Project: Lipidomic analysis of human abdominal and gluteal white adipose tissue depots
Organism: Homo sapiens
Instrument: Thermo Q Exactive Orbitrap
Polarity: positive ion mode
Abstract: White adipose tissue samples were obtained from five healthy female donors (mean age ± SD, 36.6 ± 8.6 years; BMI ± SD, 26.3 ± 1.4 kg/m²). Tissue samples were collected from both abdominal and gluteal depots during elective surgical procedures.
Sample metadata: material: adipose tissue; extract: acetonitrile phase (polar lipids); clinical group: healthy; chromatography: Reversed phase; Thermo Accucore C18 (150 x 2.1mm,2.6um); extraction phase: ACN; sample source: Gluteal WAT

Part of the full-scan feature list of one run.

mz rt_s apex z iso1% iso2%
744.5207 717 2.5e5 - - -
822.6366 717 2.4e5 1 58 -
651.8668 717 7.8e4 - - -
733.6226 720 5.5e5 1 45 -
824.6165 720 3.0e5 1 65 -
385.2106 720 1.4e5 - - -
400.1823 720 1.1e5 - - -
424.8981 720 9.9e4 - - -
527.4053 720 9.1e4 - - -
369.8879 720 8.6e4 - - -
488.3595 720 8.2e4 - - -
358.8543 720 7.7e4 - - -
277.2167 720 6.7e4 - - -
300.8960 723 2.3e5 - - -
436.8719 723 1.5e5 - - -
692.8335 723 8.4e4 - - -
490.8702 723 7.4e4 - - -
1147.3294 725 2.9e5 - - -
670.5640 725 1.9e5 - - -
660.5569 725 8.8e4 - - -
714.5868 725 7.9e4 - - -
651.3342 725 6.8e4 - - -
615.9581 725 6.5e4 - - -
818.5940 728 6.0e5 1 52 -
772.5209 728 2.8e5 1 48 -
792.5530 728 1.6e5 - - -
840.5726 728 1.5e5 - - -
537.3572 728 1.3e5 - - -
464.3750 728 1.2e5 - - -
414.1839 728 8.8e4 - - -
665.5128 731 1.1e5 - - -
565.3887 731 9.3e4 - - -
717.3881 733 5.9e5 1 47 -
563.4661 733 4.4e5 - - -
864.5113 733 4.2e5 1 54 -
584.5263 733 3.4e5 1 42 -
744.1716 733 3.1e5 1 68 44
814.4964 733 2.3e5 - - -
800.5606 733 2.2e5 1 47 -
522.3854 733 1.4e5 - - -
854.4825 733 1.3e5 - - -
881.5030 733 1.2e5 - - -
682.3653 733 1.1e5 - - -
294.2408 733 9.8e4 - - -
882.4818 733 9.3e4 - - -
955.7598 733 9.2e4 - - -
363.2939 733 8.2e4 - - -
836.5755 733 8.0e4 - - -
932.4987 736 2.1e5 - - -
822.5996 736 1.1e5 - - -
696.5801 736 9.6e4 - - -
437.3468 739 3.5e5 - - -
641.5130 741 5.1e5 1 40 -
676.5246 741 1.6e5 - - -
772.5443 741 1.1e5 - - -
732.5914 744 2.9e5 1 47 -
358.2018 744 2.4e5 1 32 -
700.5748 744 9.6e4 - - -
306.8522 744 7.3e4 - - -
816.6416 747 2.3e5 - - -
637.9712 747 7.5e4 - - -
372.0665 747 6.2e4 - - -
600.5212 750 4.8e5 1 38 -
605.4769 750 4.5e5 1 41 -
796.5860 750 3.7e5 1 52 -
631.4926 750 2.5e5 - - -
626.5373 750 2.4e5 1 39 -
621.4515 750 1.4e5 - - -
574.5415 750 1.2e5 - - -
461.3284 750 1.1e5 - - -
684.5791 750 9.1e4 - - -
593.9454 750 7.3e4 - - -
261.0930 750 6.7e4 - - -
840.5112 752 2.7e5 - - -
934.8099 752 1.8e5 - - -
416.3744 752 1.7e5 - - -
908.4994 752 1.4e5 - - -
324.2176 752 1.2e5 - - -
808.6412 752 1.1e5 - - -
784.6244 752 1.0e5 - - -
629.5560 752 9.2e4 - - -
483.9821 752 8.0e4 - - -
716.5607 755 5.5e5 - - -
939.7641 755 3.7e5 1 61 -
352.2467 755 1.2e5 - - -
253.1804 755 9.2e4 - - -
901.6378 755 8.8e4 - - -
385.2350 755 5.5e4 - - -
913.7480 758 2.0e5 - - -
640.3939 758 8.8e4 - - -
457.2733 758 7.6e4 - - -
577.4815 758 7.4e4 - - -
424.2031 758 6.7e4 - - -
968.7119 760 5.2e5 1 58 -
788.6777 760 1.7e5 - - -
483.3420 760 9.6e4 - - -
908.7910 760 9.5e4 - - -
571.9324 760 7.6e4 - - -
363.3110 760 6.3e4 - - -
257.1000 760 5.5e4 - - -
